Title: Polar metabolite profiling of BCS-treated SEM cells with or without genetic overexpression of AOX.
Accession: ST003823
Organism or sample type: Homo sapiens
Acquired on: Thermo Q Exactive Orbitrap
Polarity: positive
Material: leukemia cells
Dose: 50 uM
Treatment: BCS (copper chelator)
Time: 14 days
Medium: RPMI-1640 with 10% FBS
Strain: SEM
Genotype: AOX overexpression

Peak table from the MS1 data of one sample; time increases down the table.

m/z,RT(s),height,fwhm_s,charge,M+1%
208.111,135,1.2e5,7,-,-
73.064,135,9.9e4,21,-,-
166.122,135,8.4e4,6,-,-
327.199,137,2.5e5,6,-,-
253.164,137,1.4e5,7,-,-
725.551,137,9.9e4,30,-,-
159.112,137,9.1e4,17,-,-
516.006,138,4.9e5,6,-,-
233.124,138,4.7e5,7,-,-
275.232,138,3.2e5,6,-,-
451.060,138,3.0e5,6,-,-
518.003,138,2.7e5,6,-,-
288.227,138,2.6e5,6,-,-
165.112,138,2.5e5,6,-,-
219.112,138,1.9e5,6,-,-
532.438,138,1.8e5,117,-,-
213.148,138,1.6e5,25,-,-
155.117,138,1.4e5,7,-,-
185.128,138,1.2e5,118,-,-
270.102,138,1.0e5,93,-,-
193.133,138,9.3e4,10,-,-
274.164,138,8.7e4,10,-,-
118.122,138,8.4e4,42,-,-
160.075,138,8.1e4,26,-,-
174.148,140,4.4e5,7,-,-
313.966,140,4.4e5,4,-,-
260.185,140,4.0e5,13,-,-
179.127,140,3.8e5,6,-,-
265.164,140,3.4e5,6,-,-
156.080,140,3.4e5,12,-,-
302.195,140,3.3e5,4,-,-
555.040,140,3.3e5,6,-,-
186.112,140,2.8e5,7,-,-
156.138,140,2.3e5,16,-,-
246.169,140,2.1e5,6,-,-
400.241,140,2.0e5,6,-,-
142.122,140,1.8e5,19,-,-
284.206,140,1.8e5,9,-,-
209.138,140,1.8e5,13,-,-
136.075,140,1.6e5,14,-,-
153.102,140,1.6e5,9,-,-
190.107,140,1.6e5,122,-,-
135.116,140,1.6e5,7,-,-
144.138,140,1.5e5,95,-,-
152.107,140,1.5e5,18,-,-
200.128,140,1.3e5,13,-,-
202.086,140,1.3e5,6,-,-
260.148,140,1.1e5,8,-,-
151.075,140,1.1e5,8,-,-
156.102,140,1.0e5,38,-,-
168.138,140,1.0e5,14,-,-
201.112,140,9.6e4,10,-,-
179.143,140,9.6e4,6,-,-
179.106,140,8.6e4,9,-,-
354.335,140,8.3e4,77,-,-
116.070,140,8.1e4,20,-,-
179.070,140,8.0e4,8,-,-
246.133,140,7.2e4,9,-,-
197.153,140,7.1e4,12,-,-
242.174,141,3.7e5,8,-,-
177.112,141,3.4e5,9,-,-
170.153,141,3.2e5,7,-,-
89.059,141,2.6e5,14,-,-
238.082,141,2.2e5,6,-,-
568.988,141,1.5e5,6,-,-
284.132,141,1.3e5,6,-,-
227.127,141,1.3e5,18,-,-
202.143,141,1.2e5,11,-,-
128.107,141,1.2e5,18,-,-
154.044,141,1.2e5,111,-,-
125.107,141,1.1e5,14,-,-
140.107,141,8.4e4,18,-,-
137.059,141,8.3e4,8,-,-
184.133,143,2.4e5,14,-,-
183.112,143,2.2e5,14,-,-
194.117,143,1.7e5,98,-,-
142.086,143,1.0e5,84,-,-
160.133,143,1.0e5,83,-,-
166.086,143,8.6e4,68,-,-
159.185,143,7.5e4,91,-,-
212.149,144,3.5e5,15,-,-
250.987,144,3.4e5,87,-,-
128.143,144,1.4e5,108,-,-
231.170,146,1.1e5,15,-,-
248.169,146,6.9e4,20,-,-
187.096,146,6.7e4,38,-,-
146.165,146,6.5e4,48,-,-
781.585,146,5.1e4,14,-,-
119.089,147,8.2e4,90,-,-
205.191,147,4.9e4,12,-,-
798.534,147,4.9e4,14,-,-
207.138,147,4.8e4,8,-,-
234.076,149,2.8e5,62,-,-
233.174,149,6.2e4,148,-,-
650.640,149,5.4e4,17,-,-
290.093,149,5.4e4,15,-,-
250.050,150,7.7e4,24,-,-
187.144,150,4.6e4,15,-,-
253.179,150,4.5e4,63,-,-
167.081,152,3.5e5,18,-,-
124.075,152,1.1e5,15,-,-
139.086,152,1.0e5,20,-,-
227.175,153,7.2e4,20,-,-
172.071,153,6.7e4,11,-,-
130.050,153,4.8e4,12,-,-
242.211,153,3.7e4,20,-,-
181.026,155,3.0e5,12,-,-
172.096,155,2.3e5,18,-,-
222.052,155,7.8e4,9,-,-
96.080,155,4.6e4,17,-,-
169.097,156,1.1e5,15,-,-
198.052,156,7.6e4,12,-,-
514.930,156,7.5e4,45,-,-
213.123,156,4.1e4,21,-,-
125.071,158,1.3e5,90,-,-
360.361,158,6.4e4,29,-,-
206.138,158,6.0e4,33,-,-
258.096,158,5.6e4,23,-,-
261.242,158,4.1e4,24,-,-
268.960,159,4.6e5,50,1,10
144.102,159,6.1e4,60,-,-
210.013,161,8.8e4,26,-,-
311.185,161,5.2e4,86,-,-
184.038,161,5.1e4,78,-,-
299.950,161,4.8e4,18,-,-
116.107,161,4.5e4,57,-,-
183.137,161,3.6e4,11,-,-
208.016,162,2.5e5,27,-,-
284.933,162,1.2e5,47,-,-
431.382,162,5.3e4,38,-,-
72.081,162,4.7e4,50,-,-
328.010,162,4.3e4,11,-,-
169.133,162,4.2e4,9,-,-
197.117,162,4.1e4,36,-,-
151.075,162,4.0e4,38,-,-
127.050,164,2.2e5,12,-,-
244.154,164,5.1e4,47,-,-
110.060,164,4.4e4,11,-,-
187.082,164,3.9e4,11,-,-
368.262,164,3.7e4,29,-,-
87.104,164,3.2e4,12,-,-
370.043,165,4.3e4,20,-,-
205.191,165,3.6e4,12,-,-
332.330,167,3.8e5,29,1,29
157.170,167,2.3e5,59,-,-
444.378,167,1.6e5,103,-,-
247.087,167,6.3e4,102,-,-
256.227,167,5.7e4,50,-,-
506.255,167,5.3e4,32,-,-
336.325,168,7.0e4,137,-,-
227.127,168,5.4e4,35,-,-
539.168,168,4.5e4,38,-,-
191.143,168,4.0e4,33,-,-
230.247,168,3.8e4,14,-,-
165.048,170,8.1e4,14,-,-
194.080,170,5.9e4,32,-,-
202.107,170,5.4e4,54,-,-
246.133,170,4.5e4,11,-,-
214.252,170,3.7e4,12,-,-
241.059,171,4.1e5,76,-,-
130.086,171,2.7e5,24,-,-
272.137,171,8.7e4,73,-,-
158.093,171,4.5e4,14,-,-
185.092,171,4.2e4,21,-,-
159.157,171,3.8e4,9,-,-
136.100,171,3.5e4,9,-,-
100.075,173,2.5e5,53,-,-
86.060,173,1.1e5,112,-,-
131.081,173,7.6e4,14,-,-
412.036,173,7.5e4,53,-,-
89.079,173,4.9e4,76,-,-
285.205,173,4.1e4,21,-,-
366.073,173,4.1e4,23,-,-
296.097,174,3.4e5,15,1,14
568.989,174,1.5e5,21,-,-
543.065,174,1.4e5,24,1,32
433.028,174,4.9e4,20,-,-
115.123,174,4.7e4,38,-,-
263.041,174,4.2e4,27,-,-
155.117,174,3.9e4,18,-,-
282.115,174,3.8e4,12,-,-
197.044,176,1.2e5,18,-,-
111.055,176,9.5e4,44,-,-
144.065,176,6.2e4,64,-,-
123.091,176,5.7e4,48,-,-
199.107,176,5.1e4,14,-,-
96.044,176,4.8e4,11,-,-
137.071,176,4.3e4,44,-,-
388.252,176,3.7e4,14,-,-
344.994,176,3.3e4,8,-,-
208.154,177,2.0e5,17,-,-
314.179,177,6.6e4,48,-,-
241.203,177,4.6e4,20,-,-
165.091,177,4.5e4,39,-,-
283.174,177,4.4e4,35,-,-
235.912,177,4.3e4,12,-,-
146.980,179,3.6e5,33,-,-
202.180,179,2.2e5,30,-,-
102.055,179,1.8e5,14,-,-
224.164,179,4.6e4,21,-,-
184.096,179,3.9e4,11,-,-
103.955,180,6.1e4,35,-,-
149.071,180,5.7e4,46,-,-
180.065,180,5.2e4,17,-,-
217.093,180,5.1e4,8,-,-
207.159,180,5.1e4,60,-,-
233.914,180,4.9e4,17,-,-
89.071,180,4.0e4,11,-,-
538.161,180,3.3e4,11,-,-
410.040,182,1.7e5,57,-,-
219.056,182,8.8e4,93,-,-
287.221,182,4.9e4,36,-,-
261.120,182,4.3e4,23,-,-
192.069,182,4.3e4,14,-,-
252.188,182,4.2e4,17,-,-
89.107,182,4.1e4,15,-,-
179.106,182,3.3e4,12,-,-
179.063,182,3.2e4,23,-,-
83.060,183,4.1e5,17,-,-
155.081,183,2.9e5,17,-,-
355.061,183,2.2e5,15,-,-
134.081,183,6.3e4,15,-,-
216.159,183,5.6e4,32,-,-
370.043,183,4.0e4,14,-,-
101.071,183,3.5e4,9,-,-
248.077,185,1.5e5,15,-,-
157.086,185,3.7e4,18,-,-
90.055,186,7.3e4,20,-,-
537.019,186,6.2e4,30,-,-
145.985,186,4.2e4,27,-,-
212.128,186,4.2e4,20,-,-
475.072,188,1.5e5,21,-,-
203.175,188,1.4e5,78,-,-
127.086,188,1.1e5,15,-,-
218.081,188,5.7e4,18,-,-
246.133,188,3.6e4,15,-,-
192.123,188,3.6e4,11,-,-
761.984,189,1.1e5,17,-,-
120.065,189,1.1e5,49,-,-
504.886,189,8.6e4,17,-,-
693.986,189,5.9e4,17,-,-
167.092,191,2.1e5,15,-,-
169.133,191,7.0e4,21,-,-
139.050,191,6.4e4,103,-,-
135.080,191,6.0e4,41,-,-
205.191,191,4.1e4,30,-,-
159.157,191,4.1e4,11,-,-
115.050,191,3.8e4,17,-,-
308.278,191,3.4e4,9,-,-
214.107,191,3.4e4,12,-,-
190.049,192,9.2e4,100,-,-
399.062,192,5.4e4,15,-,-
159.112,192,4.4e4,24,-,-
232.117,194,1.6e5,21,-,-
472.913,194,1.2e5,24,-,-
631.023,194,7.2e4,15,-,-
138.055,194,6.2e4,106,-,-
188.091,194,5.9e4,23,-,-
192.086,194,5.3e4,11,-,-
96.044,194,5.2e4,20,-,-
425.136,194,4.8e4,15,-,-
147.080,194,4.3e4,39,-,-
107.070,194,3.8e4,15,-,-
251.200,194,3.4e4,18,-,-
104.070,196,4.9e5,90,-,-
246.169,196,1.8e5,24,-,-
170.092,196,1.4e5,14,-,-
97.076,196,6.3e4,42,-,-
177.054,196,4.5e4,15,-,-
188.128,197,3.4e5,33,-,-
243.111,197,1.4e5,15,-,-
124.112,197,1.3e5,29,-,-
250.093,197,9.2e4,16,-,-
200.091,197,5.9e4,12,-,-
279.179,197,4.7e4,56,-,-
158.081,197,4.7e4,91,-,-
119.085,197,3.6e4,11,-,-
142.122,199,3.2e5,32,-,-
247.166,199,3.1e5,73,1,13
455.176,199,1.1e5,38,-,-
942.811,199,1.0e5,15,1,42
253.127,199,9.7e4,39,-,-
263.095,199,8.9e4,16,-,-
154.086,199,8.7e4,83,-,-
290.122,199,7.6e4,22,-,-
148.097,199,5.8e4,30,-,-
611.179,199,5.4e4,128,-,-
214.143,199,5.2e4,41,-,-
283.078,199,5.2e4,125,-,-
283.189,199,4.9e4,21,-,-
254.107,199,4.6e4,71,-,-
183.138,199,3.9e4,39,-,-
484.898,200,2.4e5,30,1,20
662.017,200,1.7e5,24,-,-
914.838,200,4.6e4,15,-,-
238.089,200,4.5e4,30,-,-
227.127,200,4.4e4,9,-,-
215.138,200,4.2e4,26,-,-
532.014,201,2.6e5,21,-,-
270.154,201,7.5e4,38,-,-
272.112,201,6.5e4,12,-,-
164.067,201,5.5e4,65,-,-
759.212,201,5.3e4,10,-,-
326.252,201,5.0e4,63,-,-
174.148,201,4.7e4,18,-,-
461.205,201,4.6e4,47,-,-
199.133,201,3.5e4,26,-,-
203.062,203,6.0e4,96,-,-
164.091,203,5.6e4,16,-,-
150.112,203,4.8e4,18,-,-
685.196,203,4.7e4,45,-,-
445.380,203,4.1e4,32,-,-
292.072,203,4.0e4,12,-,-
900.852,204,1.3e5,18,-,-
147.076,204,1.3e5,15,-,-
97.652,204,9.5e4,10,-,-
502.242,204,8.6e4,84,-,-
926.818,204,7.5e4,16,-,-
548.009,204,6.9e4,22,-,-
240.086,204,6.6e4,18,-,-
448.231,204,5.6e4,79,-,-
932.827,204,5.5e4,13,-,-
328.108,204,5.2e4,125,-,-
124.075,204,5.1e4,15,-,-
185.164,204,5.0e4,47,-,-
270.115,204,4.8e4,77,-,-
172.169,204,4.4e4,77,-,-
139.086,204,4.3e4,7,-,-
280.099,204,3.9e4,10,-,-
718.531,204,3.5e4,10,-,-
259.128,206,3.2e5,15,-,-
599.055,206,2.8e5,25,1,33
469.905,206,1.3e5,25,-,-
613.991,206,1.2e5,25,-,-
524.956,206,6.9e4,25,-,-
294.115,206,6.3e4,68,-,-
253.154,206,5.1e4,69,-,-
71.085,206,4.6e4,210,-,-
239.175,206,4.2e4,10,-,-
894.844,207,3.2e5,21,1,34
136.061,207,2.1e5,19,-,-
243.054,207,1.7e5,82,-,-
446.002,207,1.3e5,9,-,-
290.268,207,8.6e4,94,-,-
272.060,207,7.5e4,12,-,-
615.987,207,6.9e4,24,-,-
125.107,207,6.7e4,37,-,-
365.205,207,5.8e4,81,-,-
421.321,207,5.4e4,72,-,-
400.253,207,5.2e4,116,-,-
314.146,207,4.8e4,57,-,-
883.867,207,4.4e4,9,-,-
261.242,207,3.6e4,30,-,-
536.165,209,1.3e5,500,-,-
913.843,209,9.7e4,27,-,-
271.318,209,9.5e4,41,-,-
327.046,209,7.6e4,15,-,-
160.096,209,7.0e4,94,-,-
901.854,209,6.8e4,10,-,-
528.909,209,6.6e4,16,-,-
281.139,209,6.3e4,85,-,-
533.017,209,5.9e4,21,-,-
294.053,209,5.9e4,72,-,-
137.071,209,5.9e4,13,-,-
211.132,209,5.1e4,45,-,-
470.898,209,5.1e4,16,-,-
97.652,210,1.3e5,12,-,-
97.101,210,6.1e4,15,-,-
139.988,210,5.5e4,24,-,-
165.091,210,5.0e4,21,-,-
283.189,210,4.7e4,79,-,-
281.174,210,4.0e4,9,-,-
229.118,210,3.7e4,12,-,-
347.143,212,1.7e5,18,-,-
100.039,212,9.2e4,16,-,-
255.074,212,6.3e4,81,-,-
158.190,212,6.2e4,10,-,-
123.091,212,5.8e4,24,-,-
271.044,212,5.5e4,16,-,-
116.143,212,5.4e4,74,-,-
216.195,212,5.3e4,12,-,-
85.028,212,4.8e4,18,-,-
191.143,212,4.4e4,28,-,-
270.315,213,4.9e5,38,-,-
905.888,213,2.6e5,25,1,39
167.081,213,1.5e5,21,-,-
194.084,213,7.8e4,76,-,-
159.149,213,6.7e4,87,-,-
293.174,213,6.4e4,94,-,-
434.332,213,6.4e4,103,-,-
290.087,213,5.8e4,7,-,-
457.301,213,5.6e4,69,-,-
219.174,213,5.6e4,114,-,-
267.195,213,5.4e4,144,-,-
221.138,213,4.7e4,101,-,-
297.241,213,4.6e4,65,-,-
256.227,213,4.4e4,19,-,-
206.066,213,4.1e4,35,-,-
294.226,213,4.1e4,9,-,-
483.906,215,2.3e5,31,-,-
